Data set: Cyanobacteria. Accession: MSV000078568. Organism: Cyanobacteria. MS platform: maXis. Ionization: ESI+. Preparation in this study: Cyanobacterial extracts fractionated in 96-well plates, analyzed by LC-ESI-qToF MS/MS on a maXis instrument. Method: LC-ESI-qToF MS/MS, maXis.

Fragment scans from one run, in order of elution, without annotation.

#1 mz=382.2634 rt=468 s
above 50% of base peak: 105.001, 133.064, 137.101, 168.986, 173.180, 218.131, 243.119, 281.148, 304.154, 304.254, 309.232, 345.175, 359.241, 367.764

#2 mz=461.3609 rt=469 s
above 50% of base peak: 262.176, 392.312
15-50%: 160.044, 188.000, 230.058, 250.182, 328.295, 373.658, 374.302, 391.152, 393.320, 414.295, 433.323, 450.751

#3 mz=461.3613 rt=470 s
above 50% of base peak: 262.175, 392.314
15-50%: 168.097, 184.058, 260.159, 290.139, 293.058, 378.230, 393.320, 414.297, 428.707, 459.374
4-15%: 410.290, 443.365

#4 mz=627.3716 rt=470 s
above 50% of base peak: 262.177
15-50%: 107.089, 193.126, 226.949, 263.177, 277.084, 279.186, 311.161, 312.161, 361.238, 375.140, 392.312, 567.368, 567.408

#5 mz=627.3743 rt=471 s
above 50% of base peak: 262.177, 392.310
15-50%: 153.093, 180.118, 279.191, 311.154, 323.258, 356.913, 371.180, 375.141, 424.883, 447.221, 492.885, 625.498

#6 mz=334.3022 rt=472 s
above 50% of base peak: 115.048, 157.148, 203.175, 235.123, 236.780, 254.245, 257.118, 277.167, 289.295, 304.177, 315.285, 316.243, 319.308, 325.039

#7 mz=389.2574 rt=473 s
above 50% of base peak: 262.177
15-50%: 250.178, 374.302
4-15%: 179.078, 221.175, 233.179, 236.163, 248.161, 263.181, 279.193, 280.190, 303.197, 375.310, 387.279

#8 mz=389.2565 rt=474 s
above 50% of base peak: 262.179
15-50%: 221.175, 250.175, 374.305
4-15%: 123.860, 165.114, 209.154, 236.167, 261.115, 261.169, 279.191, 335.880, 375.307, 387.290

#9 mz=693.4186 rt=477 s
above 50% of base peak: 279.193, 437.230
15-50%: 280.195, 393.308, 691.457
4-15%: 320.142, 392.312, 416.231, 438.238, 463.240, 605.820, 609.785, 689.459, 690.457

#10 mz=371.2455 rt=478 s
above 50% of base peak: 119.089, 195.168, 203.000, 219.052, 270.060, 274.160, 346.967, 369.144, 369.301

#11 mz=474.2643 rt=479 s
above 50% of base peak: 109.101, 122.096, 200.957, 262.031, 272.758, 291.810, 292.279, 352.286, 372.189, 382.719, 417.226, 438.286, 445.783, 458.334

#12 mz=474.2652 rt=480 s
above 50% of base peak: 474.274

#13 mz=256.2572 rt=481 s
above 50% of base peak: 256.261
4-15%: 95.088, 105.072, 142.967, 155.111, 161.143, 170.014, 179.176, 189.166, 207.173, 221.166, 237.144, 238.043, 239.119

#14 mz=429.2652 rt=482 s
above 50% of base peak: 191.080
15-50%: 146.058, 379.240, 397.246, 398.267, 411.262
4-15%: 94.068, 133.098, 192.085, 217.018, 226.949, 291.241, 409.279, 412.270

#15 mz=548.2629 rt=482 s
above 50% of base peak: 545.360, 546.359
15-50%: 174.031, 188.024, 203.036, 226.125, 256.149, 262.253, 306.117, 326.288, 422.245, 425.190, 460.278, 529.233

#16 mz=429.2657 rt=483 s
above 50% of base peak: 191.082, 411.263
15-50%: 146.059, 173.069, 192.086, 226.952, 387.235, 397.251, 412.263
4-15%: 134.058, 193.093, 285.209, 398.250, 405.249

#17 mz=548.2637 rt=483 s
above 50% of base peak: 195.109, 424.146, 545.371, 546.374
15-50%: 112.996, 128.059, 149.140, 201.149, 244.929, 280.199, 308.148, 325.273, 373.124, 438.206

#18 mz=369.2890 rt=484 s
above 50% of base peak: 200.047, 214.921, 219.105, 227.991, 235.132, 240.924, 273.183, 281.168, 301.183, 326.275, 327.199, 351.289, 358.770

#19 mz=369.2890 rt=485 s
above 50% of base peak: 186.135, 257.170, 309.075, 350.273, 367.222
15-50%: 121.100, 187.141, 222.073, 248.185, 296.898, 301.173, 326.279, 341.248, 343.266

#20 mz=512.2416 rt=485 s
above 50% of base peak: 129.072, 131.088, 181.049, 216.152, 248.238, 256.274, 258.272, 281.148, 337.281, 345.242, 355.134, 361.777, 422.798, 509.372

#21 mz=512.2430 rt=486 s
above 50% of base peak: 194.088, 207.101, 231.076, 316.661, 362.804, 383.210, 391.376, 509.347, 509.380, 509.571
15-50%: 215.035, 405.949, 408.262, 472.240

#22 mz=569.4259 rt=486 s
above 50% of base peak: 119.082, 129.095, 209.148, 279.206, 292.136, 312.183, 499.126
15-50%: 121.106, 198.238, 263.115, 280.218, 311.183, 382.676, 537.403

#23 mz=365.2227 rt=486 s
above 50% of base peak: 279.191, 321.203
15-50%: 158.964, 214.918, 249.180, 265.195, 280.192, 286.311, 322.209, 363.238
4-15%: 215.035, 261.176, 299.166, 330.260

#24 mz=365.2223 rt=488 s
above 50% of base peak: 279.194, 321.205
15-50%: 261.183, 322.207
4-15%: 158.961, 226.951, 234.160, 235.157, 262.181, 275.164, 280.197, 323.205, 363.134, 363.248

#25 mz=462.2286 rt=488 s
above 50% of base peak: 191.170, 217.045, 257.195, 262.189, 268.802, 294.222, 319.298, 326.278, 331.175, 335.212, 353.261, 355.659, 391.731, 421.273

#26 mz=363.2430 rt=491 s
above 50% of base peak: 234.160, 235.129, 275.161
15-50%: 266.153, 345.239, 346.244, 361.236
4-15%: 194.125, 223.130, 233.149, 236.133, 247.169, 279.192, 321.205

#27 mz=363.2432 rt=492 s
above 50% of base peak: 235.132
15-50%: 236.135, 275.163
4-15%: 151.073, 158.966, 194.126, 223.128, 234.160, 276.169, 279.198, 321.207, 345.240, 360.355, 361.239

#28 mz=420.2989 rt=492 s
above 50% of base peak: 353.265
15-50%: 215.088, 226.960, 243.259, 317.199, 354.268, 354.298, 375.245, 404.307, 409.196
4-15%: 132.961, 169.921, 170.103, 181.081

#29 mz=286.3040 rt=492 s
above 50% of base peak: 91.052, 131.004, 147.115, 161.132, 172.011, 175.118, 197.111, 207.104, 218.938, 235.154, 246.901, 252.101, 284.291
15-50%: 284.331

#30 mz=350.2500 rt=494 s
above 50% of base peak: 295.193, 314.278, 348.287
15-50%: 130.997, 209.151, 239.239, 281.111, 282.187, 313.219, 313.270, 327.228, 327.740, 331.212, 336.295

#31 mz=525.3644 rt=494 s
above 50% of base peak: 423.267
15-50%: 155.031, 214.997, 228.243, 255.118, 293.249, 339.216, 349.250, 354.264, 358.234, 375.788, 411.272, 422.264, 522.591

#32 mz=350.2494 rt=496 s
above 50% of base peak: 128.115, 197.130, 214.912, 249.148, 285.197, 331.324, 348.288
15-50%: 163.156, 210.186, 236.131, 239.235, 263.167, 311.129, 331.214

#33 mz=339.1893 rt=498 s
above 50% of base peak: 279.191
15-50%: 185.104, 199.111, 205.158, 234.906, 247.148, 257.122, 265.143, 277.167, 280.194, 295.678, 296.925, 314.166, 336.748

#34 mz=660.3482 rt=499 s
above 50% of base peak: 144.088, 179.112, 339.193, 343.206, 347.134, 347.221, 474.717, 531.294
15-50%: 117.075, 203.104, 243.131, 252.066, 279.136, 343.125

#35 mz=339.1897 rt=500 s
above 50% of base peak: 279.193
15-50%: 280.195
4-15%: 105.074, 139.148, 219.117, 225.118, 257.240, 263.129, 296.164, 302.183, 311.206, 336.368, 337.100, 337.269

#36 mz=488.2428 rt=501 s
above 50% of base peak: 125.021, 137.064, 158.958, 170.186, 177.051, 204.935, 235.136, 264.259, 279.199, 345.145, 376.885, 387.249, 420.162, 486.382

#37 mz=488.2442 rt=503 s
above 50% of base peak: 183.834, 195.112, 201.124, 267.251, 287.096, 305.133, 313.277, 365.200, 419.147, 442.206, 476.288, 477.819, 485.279, 486.230

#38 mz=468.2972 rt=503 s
above 50% of base peak: 466.533
15-50%: 121.065, 123.066, 171.023, 177.084, 185.036, 213.030, 215.027, 230.062, 232.053, 267.153, 429.335, 463.226, 466.274

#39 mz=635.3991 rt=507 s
above 50% of base peak: 279.191
15-50%: 151.116, 226.950, 252.128, 359.213, 405.260, 406.271, 430.914, 633.429
4-15%: 113.055, 253.139, 405.307, 631.432, 632.428

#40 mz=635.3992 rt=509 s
above 50% of base peak: 279.192
15-50%: 405.260, 633.429
4-15%: 127.041, 226.954, 235.135, 252.130, 414.187, 430.172, 439.744, 479.761, 505.316, 551.297, 633.631

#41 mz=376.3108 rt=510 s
above 50% of base peak: 138.091, 139.094, 168.071, 241.084, 245.156, 249.947, 266.259, 313.168, 335.174, 347.119, 352.965, 365.177, 373.274, 374.301

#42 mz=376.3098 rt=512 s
above 50% of base peak: 121.064, 138.093, 279.195, 358.317, 374.290
15-50%: 145.941, 148.060, 169.037, 228.126, 293.225, 295.702, 318.200, 344.258, 345.263

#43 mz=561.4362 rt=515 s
above 50% of base peak: 559.382
4-15%: 128.084, 223.017, 235.127, 257.131, 270.125, 279.182, 307.223, 392.700, 431.254, 444.687, 463.234, 545.330, 559.329

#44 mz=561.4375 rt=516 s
above 50% of base peak: 559.378
15-50%: 192.082, 288.923, 424.895, 435.172, 447.347, 483.275, 512.860, 539.040
4-15%: 174.136, 240.910, 255.929, 338.392, 515.251

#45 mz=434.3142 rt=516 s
above 50% of base peak: 153.052, 170.110, 263.150, 274.179, 301.175, 343.062, 348.257, 352.990, 365.266, 375.286, 387.056, 406.180, 417.697, 431.274

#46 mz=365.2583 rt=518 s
above 50% of base peak: 263.162
4-15%: 125.020, 149.094, 221.147, 222.162, 224.136, 251.157, 262.152, 264.162, 292.180, 299.699, 347.254, 347.292, 363.288

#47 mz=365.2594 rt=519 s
above 50% of base peak: 263.161
15-50%: 222.160, 264.165
4-15%: 149.095, 158.964, 193.117, 241.208, 262.151, 262.225, 319.227, 334.214, 343.279, 347.256, 348.255

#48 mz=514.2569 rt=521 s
above 50% of base peak: 511.322, 511.819
15-50%: 165.094, 279.193, 304.181, 311.944, 341.064, 341.189, 350.773, 380.254, 495.233, 511.396, 512.395, 512.430

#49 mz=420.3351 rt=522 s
above 50% of base peak: 290.208
15-50%: 291.209, 402.331
4-15%: 131.083, 137.077, 192.100, 206.082, 235.156, 249.212, 278.215, 282.907, 291.247, 309.102, 350.899

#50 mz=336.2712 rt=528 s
above 50% of base peak: 98.974, 131.002, 178.134, 187.135, 258.291, 281.215
15-50%: 147.146, 149.007, 183.211, 188.130, 205.147, 215.149, 215.234, 334.211

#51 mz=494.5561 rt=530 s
above 50% of base peak: 288.915, 336.278, 336.775
15-50%: 131.006, 172.076, 173.101, 178.128, 196.137, 243.936, 279.185, 300.220, 356.264, 378.859, 397.301

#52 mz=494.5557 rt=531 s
above 50% of base peak: 226.956, 288.925, 336.280, 362.921, 366.696
15-50%: 242.291, 335.700, 336.675, 336.768, 340.274, 348.719, 425.179, 469.765, 491.240

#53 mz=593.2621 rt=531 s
above 50% of base peak: 533.251, 534.254, 591.360
15-50%: 111.079, 149.096, 260.092, 461.228, 463.222, 494.282, 505.234, 520.439, 535.258, 572.107, 590.412

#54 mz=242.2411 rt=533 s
above 50% of base peak: 178.126, 181.076, 196.140, 197.136, 201.152, 205.147, 208.139, 224.238, 229.029
15-50%: 161.956, 187.133, 206.197, 221.152, 223.148

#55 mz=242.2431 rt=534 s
above 50% of base peak: 242.247
15-50%: 187.137
4-15%: 107.967, 152.953, 158.960, 196.143, 197.144, 200.122, 202.147, 203.136, 205.151, 207.147, 219.061, 224.965

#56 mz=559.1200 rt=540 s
above 50% of base peak: 121.069, 146.090, 240.929, 269.147, 288.917, 289.217, 302.207, 313.294, 353.163, 371.099, 424.916, 467.304, 528.254, 555.312

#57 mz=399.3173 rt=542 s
above 50% of base peak: 173.096, 191.106, 381.316
15-50%: 175.111, 301.207, 382.319, 397.286
4-15%: 145.101, 146.111, 155.084, 187.111, 201.128, 227.143, 363.307

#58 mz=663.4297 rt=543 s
above 50% of base peak: 279.194, 405.257, 660.449, 661.443
15-50%: 159.008, 207.132, 276.081, 280.166, 280.200, 281.172, 283.077, 379.191, 450.696, 659.422

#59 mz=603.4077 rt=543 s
above 50% of base peak: 129.097, 168.091, 172.044, 183.146, 333.268, 346.214, 348.222, 350.233, 475.222, 499.276, 519.262, 575.287, 600.408, 601.392

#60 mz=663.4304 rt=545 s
above 50% of base peak: 279.193
15-50%: 279.161, 281.175, 405.259, 406.269, 661.454
4-15%: 116.054, 152.068, 245.037, 270.089, 280.169, 575.755, 631.896, 659.442
